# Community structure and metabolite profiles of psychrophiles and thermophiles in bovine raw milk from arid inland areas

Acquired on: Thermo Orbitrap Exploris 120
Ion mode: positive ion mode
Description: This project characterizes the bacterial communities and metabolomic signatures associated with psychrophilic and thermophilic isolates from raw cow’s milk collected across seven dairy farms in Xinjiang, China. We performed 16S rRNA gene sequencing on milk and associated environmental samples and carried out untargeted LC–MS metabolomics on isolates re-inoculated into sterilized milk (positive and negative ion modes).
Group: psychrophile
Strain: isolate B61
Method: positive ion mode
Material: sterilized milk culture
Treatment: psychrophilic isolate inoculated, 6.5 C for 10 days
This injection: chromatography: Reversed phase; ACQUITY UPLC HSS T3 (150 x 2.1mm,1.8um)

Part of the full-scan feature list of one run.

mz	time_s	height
407.3323	383	8.6e4
703.5754	383	7.2e4
373.2002	383	6.5e4
350.3423	383	1.2e5
226.9519	383	8.7e4
663.4177	383	8.5e4
289.2933	383	6.7e4
251.1645	384	4.2e5
241.1776	384	2.1e5
296.2949	384	1.6e5
746.5671	384	1.2e5
504.3244	384	1.2e5
392.8434	384	1.1e5
399.8496	384	8.2e4
219.1382	384	7.5e4
127.0391	384	7.0e4
192.0844	384	1.2e5
211.1697	384	7.4e4
340.3932	384	2.8e5
559.5179	384	1.6e5
263.2371	384	7.8e4
392.3146	384	7.6e4
217.6493	384	6.3e4
405.2646	384	5.9e4
332.2598	385	2.3e5
356.3897	385	1.6e5
447.0996	385	1.5e5
301.0760	385	1.2e5
523.4729	385	9.9e4
207.1381	385	8.6e4
309.2578	385	8.5e4
283.2635	385	8.3e4
408.3525	385	8.1e4
664.4926	385	7.9e4
549.4873	385	7.9e4
338.2777	385	7.5e4
367.3367	385	7.2e4
463.3782	385	5.1e4
573.4886	385	4.0e5
409.2019	385	2.0e5
